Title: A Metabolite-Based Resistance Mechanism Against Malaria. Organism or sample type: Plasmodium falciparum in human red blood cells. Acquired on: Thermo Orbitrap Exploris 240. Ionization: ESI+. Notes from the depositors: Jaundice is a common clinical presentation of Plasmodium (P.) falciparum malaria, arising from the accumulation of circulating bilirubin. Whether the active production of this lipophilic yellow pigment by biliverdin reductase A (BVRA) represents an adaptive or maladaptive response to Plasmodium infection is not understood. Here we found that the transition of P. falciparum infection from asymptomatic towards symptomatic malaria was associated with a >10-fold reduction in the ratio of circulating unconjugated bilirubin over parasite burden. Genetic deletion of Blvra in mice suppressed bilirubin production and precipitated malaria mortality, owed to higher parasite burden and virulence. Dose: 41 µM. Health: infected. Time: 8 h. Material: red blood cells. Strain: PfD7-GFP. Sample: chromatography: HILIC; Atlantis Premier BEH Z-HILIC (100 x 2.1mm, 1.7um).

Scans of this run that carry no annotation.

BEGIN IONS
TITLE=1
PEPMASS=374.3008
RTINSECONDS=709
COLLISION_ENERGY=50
56.3653 91
76.7331 99
89.5083 83
90.4364 85
92.1950 77
115.7406 77
117.4084 100
181.0284 89
END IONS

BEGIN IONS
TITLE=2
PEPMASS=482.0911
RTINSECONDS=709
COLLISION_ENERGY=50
52.2014 73
52.8747 65
56.1658 70
61.9855 93
85.2131 78
91.4842 73
137.0468 100
242.5429 72
317.5801 71
END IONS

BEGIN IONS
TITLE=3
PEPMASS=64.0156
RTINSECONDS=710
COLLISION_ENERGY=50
44.2860 80
46.2002 83
47.1630 85
47.9438 95
48.1673 89
49.5654 82
49.7901 100
50.5607 89
53.6685 80
53.8472 88
54.6060 84
55.4735 82
55.9822 100
57.2902 83
57.6166 89
58.9393 93
61.6500 83
62.5018 86
END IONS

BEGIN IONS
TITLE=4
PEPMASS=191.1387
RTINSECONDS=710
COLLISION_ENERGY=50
70.0652 100
120.6890 44
128.1071 55
164.4128 43
187.7491 39
END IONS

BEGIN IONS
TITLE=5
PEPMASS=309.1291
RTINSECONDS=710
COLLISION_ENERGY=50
59.0492 100
84.0440 49
112.9048 41
126.0547 44
END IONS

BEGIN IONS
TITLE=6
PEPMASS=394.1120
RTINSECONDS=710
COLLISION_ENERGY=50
52.4804 83
115.4692 88
195.2777 90
251.0000 100
END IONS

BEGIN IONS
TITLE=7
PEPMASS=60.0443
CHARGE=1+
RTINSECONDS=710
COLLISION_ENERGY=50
42.0337 2
43.0178 38
45.3738 1
60.0443 100
END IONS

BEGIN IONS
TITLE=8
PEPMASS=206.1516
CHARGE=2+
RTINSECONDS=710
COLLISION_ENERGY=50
58.0650 23
59.0728 2
60.0807 6
67.0542 1
70.0651 11
84.0807 24
98.0962 2
128.1066 3
138.0910 3
143.1539 1
183.1489 3
184.1570 4
195.1495 1
206.1518 100
215.1383 1
240.1707 1
240.2056 1
241.1544 8
END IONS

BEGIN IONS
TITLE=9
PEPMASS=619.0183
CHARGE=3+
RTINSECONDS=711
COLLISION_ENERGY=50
167.1885 95
243.3342 85
274.6403 85
281.0822 95
370.8631 93
373.2323 89
385.0751 100
1186.7753 98
END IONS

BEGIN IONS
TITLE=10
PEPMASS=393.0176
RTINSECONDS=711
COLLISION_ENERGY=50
124.9373 59
142.9482 100
159.0282 46
181.0099 39
END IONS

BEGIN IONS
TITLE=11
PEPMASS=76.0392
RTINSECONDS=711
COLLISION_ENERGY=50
55.2589 44
76.0393 100
END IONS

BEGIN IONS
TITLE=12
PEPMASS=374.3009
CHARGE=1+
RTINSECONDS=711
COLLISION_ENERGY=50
56.9141 100
79.0774 97
145.3733 90
END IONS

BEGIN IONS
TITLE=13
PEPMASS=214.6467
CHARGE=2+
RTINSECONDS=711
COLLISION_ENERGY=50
56.0497 16
64.2832 13
67.0542 33
70.0652 55
84.0805 100
85.0651 17
90.0549 37
92.0782 30
137.5012 15
147.6124 34
152.0710 18
178.6174 15
191.6443 26
214.6467 36
228.1711 60
294.2191 55
322.2114 18
357.2512 39
END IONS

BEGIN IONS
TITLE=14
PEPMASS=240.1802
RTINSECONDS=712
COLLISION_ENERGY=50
69.3494 92
134.1443 100
162.0382 87
164.5668 100
END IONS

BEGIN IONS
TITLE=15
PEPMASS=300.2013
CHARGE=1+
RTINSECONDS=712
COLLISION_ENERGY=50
83.8839 99
94.3383 96
103.7105 100
145.9704 82
END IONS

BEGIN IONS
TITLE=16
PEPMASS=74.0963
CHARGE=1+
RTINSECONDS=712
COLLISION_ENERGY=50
46.0651 11
74.0964 100
END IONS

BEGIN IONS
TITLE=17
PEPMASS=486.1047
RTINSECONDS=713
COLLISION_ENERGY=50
86.2730 94
91.9212 83
94.5956 100
180.0607 92
308.7215 95
END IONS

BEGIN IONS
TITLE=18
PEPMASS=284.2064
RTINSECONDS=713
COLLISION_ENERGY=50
61.1217 80
76.4377 76
97.1379 81
171.4301 100
253.9867 85
END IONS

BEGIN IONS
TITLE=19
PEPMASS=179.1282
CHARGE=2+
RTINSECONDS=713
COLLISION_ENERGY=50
58.0651 11
59.0729 8
60.0808 9
67.0542 27
70.0650 46
84.0807 100
85.0647 17
92.0782 16
96.0808 11
124.0752 10
147.6124 32
152.0705 34
169.0973 9
179.1286 52
183.1493 16
228.1708 39
229.1536 27
340.2227 13
END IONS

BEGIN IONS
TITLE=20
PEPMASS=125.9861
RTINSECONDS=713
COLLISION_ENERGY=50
49.3547 42
75.7430 42
82.5372 49
108.0446 100
END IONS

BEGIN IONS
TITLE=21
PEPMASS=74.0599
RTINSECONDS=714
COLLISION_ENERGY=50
46.0651 100
END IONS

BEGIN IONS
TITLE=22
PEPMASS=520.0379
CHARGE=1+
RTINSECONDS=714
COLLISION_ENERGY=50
56.0366 100
100.4999 99
275.1260 81
336.4948 98
END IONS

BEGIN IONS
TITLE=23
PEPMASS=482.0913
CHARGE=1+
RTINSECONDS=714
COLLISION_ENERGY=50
99.6389 81
150.4813 77
425.4453 100
END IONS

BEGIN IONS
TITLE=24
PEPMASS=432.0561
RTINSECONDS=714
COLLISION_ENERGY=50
66.3455 37
81.0336 100
88.5985 34
168.0924 36
183.4565 42
426.4082 37
END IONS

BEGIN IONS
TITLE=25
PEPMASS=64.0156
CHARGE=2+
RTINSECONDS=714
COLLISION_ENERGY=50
116.8757 94
119.1592 100
END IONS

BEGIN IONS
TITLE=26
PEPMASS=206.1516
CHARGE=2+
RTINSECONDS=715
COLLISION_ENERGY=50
58.0651 30
59.0727 2
60.0807 9
69.2483 1
70.0651 16
84.0807 35
98.0964 3
128.1068 5
138.0913 3
143.1535 1
144.1382 2
183.1498 4
184.1572 5
195.1495 2
206.1518 100
228.4353 2
240.1685 2
241.1542 13
END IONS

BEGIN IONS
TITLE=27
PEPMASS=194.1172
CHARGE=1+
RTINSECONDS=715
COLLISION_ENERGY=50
58.0651 35
107.0491 19
116.9608 8
135.0440 100
194.1165 63
END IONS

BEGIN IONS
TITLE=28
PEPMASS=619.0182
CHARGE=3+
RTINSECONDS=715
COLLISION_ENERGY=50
185.1672 100
245.8997 85
1571.1989 92
END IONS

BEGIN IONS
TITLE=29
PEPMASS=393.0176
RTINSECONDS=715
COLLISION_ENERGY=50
142.9487 100
168.8228 45
181.0103 83
256.9791 71
292.8532 46
310.6826 48
322.2544 72
END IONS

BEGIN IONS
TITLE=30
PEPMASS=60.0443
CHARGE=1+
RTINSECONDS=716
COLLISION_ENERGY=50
42.0337 2
43.0178 39
60.0443 100
END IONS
